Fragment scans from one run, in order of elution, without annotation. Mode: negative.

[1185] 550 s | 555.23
strong [> 40 %]: [227.20 509.26]

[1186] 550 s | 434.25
strong [> 40 %]: [126.91]

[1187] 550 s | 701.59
strong [> 40 %]: [641.57 642.57 655.42]
medium [10–40 %]: [312.30 456.26 643.57 656.42]
weak [≤ 10 %]: [126.90 305.00 426.28 476.28 540.28 642.99]

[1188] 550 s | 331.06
strong [> 40 %]: [126.90 329.29 331.06]
medium [10–40 %]: [191.94 283.25 312.28 314.26 331.29]

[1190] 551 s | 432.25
strong [> 40 %]: [269.25 387.32]

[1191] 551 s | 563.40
strong [> 40 %]: [126.90 229.18]
medium [10–40 %]: [230.18 243.20 281.25 563.40]
weak [≤ 10 %]: [210.79 243.21 244.20 245.20 255.23 319.19 320.20 333.21 334.21 563.37]

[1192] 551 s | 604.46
strong [> 40 %]: [126.92 604.46]
medium [10–40 %]: [124.92 126.91 604.43]
weak [≤ 10 %]: [350.24]

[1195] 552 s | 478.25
strong [> 40 %]: [124.92]

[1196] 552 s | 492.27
strong [> 40 %]: [473.22]

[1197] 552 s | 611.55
strong [> 40 %]: [281.25]
medium [10–40 %]: [282.25]
weak [≤ 10 %]: [533.35]

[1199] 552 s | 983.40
strong [> 40 %]: [983.41]
medium [10–40 %]: [126.90 855.49]
weak [≤ 10 %]: [856.49]

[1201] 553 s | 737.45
strong [> 40 %]: [737.45]
weak [≤ 10 %]: [225.00]

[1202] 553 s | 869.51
strong [> 40 %]: [869.51]
medium [10–40 %]: [126.91 253.09]

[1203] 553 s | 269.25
strong [> 40 %]: [269.25]

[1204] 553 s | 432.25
strong [> 40 %]: [269.23]

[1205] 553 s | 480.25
strong [> 40 %]: [126.92]

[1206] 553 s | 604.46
strong [> 40 %]: [604.46]
medium [10–40 %]: [126.90 126.92 604.43]
weak [≤ 10 %]: [302.04]

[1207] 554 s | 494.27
strong [> 40 %]: [363.19 433.26]
medium [10–40 %]: [364.19 434.27]

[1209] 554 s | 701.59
strong [> 40 %]: [641.57]
medium [10–40 %]: [312.29 642.58 643.57]
weak [≤ 10 %]: [181.09 281.25 313.29 476.27 641.52 655.42 656.43]

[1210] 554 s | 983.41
strong [> 40 %]: [126.91 983.41]
medium [10–40 %]: [855.49]

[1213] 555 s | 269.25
strong [> 40 %]: [269.25]

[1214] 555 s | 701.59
strong [> 40 %]: [641.57 642.57]
medium [10–40 %]: [312.29]
weak [≤ 10 %]: [196.98 313.30 314.30 476.28 496.28 575.39 643.58 655.42 655.44]

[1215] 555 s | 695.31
strong [> 40 %]: [126.91 695.32]

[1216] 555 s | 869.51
strong [> 40 %]: [869.51]
medium [10–40 %]: [225.01]

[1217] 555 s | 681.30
strong [> 40 %]: [126.91]

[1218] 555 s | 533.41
strong [> 40 %]: [473.39]
medium [10–40 %]: [126.91 474.39]
weak [≤ 10 %]: [312.29 457.35 475.38]

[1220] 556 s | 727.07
strong [> 40 %]: [727.08]
medium [10–40 %]: [255.23]

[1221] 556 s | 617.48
strong [> 40 %]: [140.94 363.19 531.38 601.45 617.47]
medium [10–40 %]: [126.91 532.37 602.46 603.45 617.44]

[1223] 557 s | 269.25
strong [> 40 %]: [269.25]

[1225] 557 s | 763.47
strong [> 40 %]: [763.47]
weak [≤ 10 %]: [121.03 126.91 411.08]

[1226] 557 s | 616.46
strong [> 40 %]: [601.45 616.46]
medium [10–40 %]: [123.05 138.94 140.94 281.25 363.19 531.37 532.37 614.45]

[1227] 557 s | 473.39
strong [> 40 %]: [473.39]
medium [10–40 %]: [126.91]

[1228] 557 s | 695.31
strong [> 40 %]: [126.91 695.31]
medium [10–40 %]: [161.08 172.84 255.23]

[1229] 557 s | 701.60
strong [> 40 %]: [641.57 642.58]
medium [10–40 %]: [312.29 655.43]
weak [≤ 10 %]: [126.91 255.23 313.30 476.27 641.60 643.57 656.42]

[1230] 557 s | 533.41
strong [> 40 %]: [473.38]
medium [10–40 %]: [126.90 474.39]
weak [≤ 10 %]: [219.09 475.39 533.35]

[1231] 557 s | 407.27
strong [> 40 %]: [389.26 407.27]

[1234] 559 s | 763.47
strong [> 40 %]: [763.47]
weak [≤ 10 %]: [126.90 329.29 385.19]

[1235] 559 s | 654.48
strong [> 40 %]: [654.48]
weak [≤ 10 %]: [255.24 397.13 437.26]

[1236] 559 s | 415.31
strong [> 40 %]: [255.23]

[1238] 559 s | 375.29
strong [> 40 %]: [281.25]

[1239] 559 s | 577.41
strong [> 40 %]: [243.20]
medium [10–40 %]: [244.20 257.21 269.25 333.21 577.42]
weak [≤ 10 %]: [126.91 229.18]

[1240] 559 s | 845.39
strong [> 40 %]: [843.40 845.39]
medium [10–40 %]: [126.91 763.47]

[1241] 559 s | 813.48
strong [> 40 %]: [813.48]
medium [10–40 %]: [126.91 255.23 426.17 811.47]

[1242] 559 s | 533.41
strong [> 40 %]: [473.39]
medium [10–40 %]: [126.90 474.39 475.39]
weak [≤ 10 %]: [213.19 473.42 533.35]

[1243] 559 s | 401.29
strong [> 40 %]: [245.23]

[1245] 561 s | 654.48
strong [> 40 %]: [654.48]
weak [≤ 10 %]: [126.90 277.19 312.29 397.13]

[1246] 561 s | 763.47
strong [> 40 %]: [763.47]
weak [≤ 10 %]: [161.10 164.99]

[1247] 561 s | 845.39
strong [> 40 %]: [843.39 845.39]
medium [10–40 %]: [126.91 152.99 227.01 825.52]

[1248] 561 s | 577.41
strong [> 40 %]: [243.20]
medium [10–40 %]: [229.18 244.20 257.21 333.21 577.42]
weak [≤ 10 %]: [258.21 380.89 493.24 533.36]

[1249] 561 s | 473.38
strong [> 40 %]: [473.39]
medium [10–40 %]: [115.04]

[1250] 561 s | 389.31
strong [> 40 %]: [329.29]

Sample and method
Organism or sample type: Asparagopsis taxiformis
Mass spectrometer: Bruker timsTOF
Preparation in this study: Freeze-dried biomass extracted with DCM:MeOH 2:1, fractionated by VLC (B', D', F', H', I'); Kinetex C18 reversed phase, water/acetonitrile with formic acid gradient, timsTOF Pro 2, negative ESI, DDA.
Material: gametophyte thalli
Sampling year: 2022
Time: Summer
This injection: site: Shikmona; chromatography: Reversed phase; Phenomenex Kinetex C18 (50 x 2.1mm,1.7um)
Dataset: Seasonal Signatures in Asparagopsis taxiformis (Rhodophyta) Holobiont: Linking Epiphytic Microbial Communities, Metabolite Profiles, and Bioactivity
